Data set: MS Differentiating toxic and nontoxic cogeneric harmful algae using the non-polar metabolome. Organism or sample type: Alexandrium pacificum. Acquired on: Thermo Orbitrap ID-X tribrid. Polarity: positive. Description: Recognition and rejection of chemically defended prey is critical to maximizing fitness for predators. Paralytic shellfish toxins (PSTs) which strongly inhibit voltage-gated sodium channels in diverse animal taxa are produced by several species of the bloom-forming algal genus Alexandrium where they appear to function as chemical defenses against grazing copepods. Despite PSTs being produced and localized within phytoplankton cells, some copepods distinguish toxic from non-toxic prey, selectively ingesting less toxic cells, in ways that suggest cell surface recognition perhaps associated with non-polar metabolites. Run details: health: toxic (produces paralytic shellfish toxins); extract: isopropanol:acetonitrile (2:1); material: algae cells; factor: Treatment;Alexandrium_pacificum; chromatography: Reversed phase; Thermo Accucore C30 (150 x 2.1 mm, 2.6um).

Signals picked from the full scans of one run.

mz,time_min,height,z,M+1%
1219.909,4.03,5.8e5,1,70
633.449,4.03,2.4e6,1,38
633.507,4.03,2.3e6,1,29
561.451,4.03,1.2e6,1,45
656.525,4.03,1.0e6,1,57
744.562,4.03,9.8e5,1,54
690.530,4.03,9.2e5,-,-
1143.877,4.03,8.0e5,1,57
823.604,4.04,3.2e6,1,50
575.503,4.04,1.3e6,1,52
842.651,4.04,8.7e5,1,76
675.534,4.05,3.0e6,1,30
658.508,4.05,2.1e6,1,41
656.582,4.05,1.8e6,1,38
808.651,4.05,1.1e6,1,58
606.509,4.05,1.0e6,-,-
660.520,4.05,9.2e5,1,47
913.586,4.05,7.9e5,1,32
590.478,4.05,5.9e5,1,44
631.491,4.06,2.1e6,-,-
1033.948,4.06,5.4e5,1,88
640.494,4.07,1.0e6,1,51
840.586,4.07,6.9e5,1,52
678.567,4.08,6.2e5,-,-
852.635,4.08,6.1e5,1,72
817.511,4.09,2.1e6,1,50
1194.817,4.09,1.1e6,1,82
1641.130,4.09,8.9e5,1,92
604.494,4.10,2.1e6,1,45
752.604,4.10,1.0e6,1,47
676.551,4.10,8.4e5,1,61
1111.938,4.10,8.0e5,1,90
840.587,4.10,7.5e5,1,48
1607.077,4.10,6.4e5,1,100
702.567,4.10,6.4e5,-,-
609.509,4.11,4.0e6,1,38
696.614,4.11,2.0e6,1,50
648.520,4.11,1.7e6,1,48
591.498,4.11,1.4e6,1,43
924.692,4.11,1.1e6,1,50
760.557,4.11,1.0e6,-,-
679.671,4.11,1.0e6,-,-
710.629,4.11,9.7e5,1,46
747.661,4.11,7.3e5,1,63
375.253,4.11,7.2e5,-,-
560.467,4.11,7.1e5,-,-
532.436,4.11,6.7e5,1,49
592.494,4.11,6.0e5,1,27
564.462,4.11,5.7e5,1,45
687.499,4.12,3.3e6,1,43
674.536,4.12,3.0e6,1,40
669.488,4.12,1.3e6,1,43
1499.046,4.12,1.2e6,1,121
287.201,4.12,6.5e5,1,28
173.449,4.12,6.1e5,-,-
451.462,4.13,2.0e6,-,-
731.536,4.13,1.9e6,1,40
359.258,4.13,1.5e6,1,27
385.274,4.13,1.1e6,1,31
892.578,4.13,6.4e5,1,64
1395.971,4.14,1.2e6,1,122
706.504,4.14,5.3e5,1,48
752.544,4.14,1.3e6,1,44
708.556,4.14,9.9e5,1,62
652.551,4.14,8.6e5,1,47
392.288,4.14,7.3e5,-,-
794.578,4.15,1.8e6,-,-
780.562,4.15,1.0e6,1,45
588.499,4.15,9.4e5,1,48
725.454,4.15,7.1e5,1,66
570.488,4.15,5.8e5,1,52
735.566,4.15,5.8e5,-,-
658.541,4.16,1.3e6,1,52
613.483,4.16,1.1e6,1,53
367.336,4.16,6.8e5,-,-
692.525,4.16,6.1e5,1,40
624.520,4.16,5.6e5,1,55
680.582,4.16,5.4e5,1,54
778.547,4.17,7.2e5,1,74
672.520,4.17,6.5e5,1,58
800.528,4.18,7.6e5,1,55
677.475,4.18,5.8e5,1,47
930.645,4.19,1.3e6,1,62
1000.723,4.19,1.2e6,1,60
764.625,4.19,9.2e5,1,39
700.551,4.19,8.7e5,-,-
958.676,4.20,8.1e5,1,70
512.551,4.21,2.1e6,1,39
602.478,4.21,1.9e6,1,43
526.567,4.21,1.2e6,1,54
1014.739,4.21,7.3e5,1,65
628.494,4.22,2.5e6,1,44
764.544,4.22,9.3e5,1,38
780.596,4.22,7.3e5,1,52
633.449,4.22,6.1e5,1,52
635.465,4.23,2.2e6,1,44
766.583,4.23,8.3e5,1,51
560.467,4.23,7.2e5,1,43
641.475,4.23,6.1e5,1,42
558.488,4.25,6.4e5,1,50
576.499,4.26,1.7e6,1,35
1297.955,4.26,7.3e5,1,91
609.449,4.26,3.0e6,1,40
714.588,4.26,1.5e6,1,36
701.454,4.26,1.3e6,1,62
636.520,4.26,1.3e6,1,47
674.536,4.26,1.1e6,1,46
451.462,4.26,7.2e5,-,-
790.641,4.26,7.1e5,1,41
753.468,4.26,6.0e5,1,67
638.608,4.27,3.2e6,1,46
335.258,4.27,2.8e6,1,23
707.536,4.27,2.4e6,1,41
645.488,4.27,2.2e6,1,41
1271.940,4.27,1.5e6,1,82
784.630,4.27,1.3e6,1,52
587.467,4.27,1.2e6,-,-
802.619,4.27,1.2e6,1,51
625.552,4.27,8.4e5,1,38
569.456,4.27,6.9e5,1,36
778.560,4.27,5.6e5,1,43
1347.971,4.28,2.9e6,1,109
775.533,4.28,2.6e6,1,45
764.619,4.28,7.1e5,-,-
750.603,4.28,6.6e5,1,63
676.551,4.28,5.4e5,-,-
632.525,4.29,1.1e6,-,-
632.492,4.29,6.1e5,-,-
768.635,4.30,2.2e6,1,46
690.507,4.30,1.7e6,1,39
173.448,4.30,5.9e5,-,-
975.638,4.30,5.7e5,1,61
970.682,4.31,2.8e6,1,67
810.573,4.31,1.5e6,1,47
924.693,4.31,5.8e5,1,72
827.599,4.32,8.2e5,1,66
1352.041,4.32,6.6e5,1,104
728.526,4.32,5.7e5,-,-
652.571,4.33,6.4e5,-,-
694.505,4.34,1.2e6,-,-
828.635,4.36,1.4e6,1,64
651.567,4.36,1.1e6,-,-
675.571,4.36,1.0e6,1,37
664.624,4.36,9.8e5,1,39
668.619,4.36,8.6e5,1,38
633.524,4.36,8.2e5,1,46
588.466,4.37,2.1e6,1,31
718.541,4.37,1.2e6,1,54
1402.056,4.37,1.1e6,1,84
695.503,4.38,2.1e6,1,62
1443.047,4.38,1.7e6,1,98
534.452,4.38,1.5e6,1,38
677.583,4.38,9.5e5,1,43
815.638,4.38,8.3e5,-,-
439.462,4.38,7.3e5,1,43
756.556,4.38,6.5e5,-,-
708.520,4.38,5.7e5,1,62
706.541,4.39,3.5e6,1,56
289.216,4.39,2.1e6,-,-
579.510,4.39,1.2e6,-,-
800.619,4.39,1.2e6,1,51
762.573,4.39,1.0e6,1,69
814.635,4.39,9.9e5,-,-
774.548,4.39,5.6e5,-,-
1448.003,4.40,3.4e6,1,104
751.470,4.40,1.8e6,1,49
715.566,4.40,1.5e6,1,48
675.539,4.40,9.2e5,1,29
744.556,4.40,5.4e5,1,74
894.682,4.41,2.5e6,1,79
698.539,4.41,7.2e5,-,-
701.586,4.41,6.6e5,-,-
563.467,4.42,3.7e6,1,40
545.456,4.42,3.0e6,1,36
1297.955,4.42,1.9e6,1,83
608.525,4.42,1.6e6,1,46
679.491,4.42,9.2e5,1,41
913.638,4.42,5.9e5,-,-
932.661,4.43,3.3e6,1,62
592.650,4.43,2.0e6,1,35
614.481,4.43,1.9e6,1,37
674.535,4.43,1.7e6,-,-
677.619,4.43,1.3e6,1,40
1002.739,4.43,1.3e6,1,73
173.449,4.43,9.0e5,-,-
1303.021,4.43,8.7e5,1,96
1326.006,4.44,1.5e6,1,31
733.645,4.44,1.2e6,-,-
1325.003,4.44,1.0e6,-,-
635.572,4.44,1.0e6,1,26
1016.755,4.44,8.3e5,1,75
1072.699,4.44,6.5e5,1,69
605.525,4.45,3.0e6,1,46
960.692,4.45,6.2e5,1,77
692.630,4.45,5.5e5,-,-
1147.909,4.46,2.7e6,1,87
1180.021,4.46,1.3e6,1,88
650.583,4.46,9.5e5,1,48
627.507,4.46,9.4e5,1,45
626.536,4.46,7.9e5,-,-
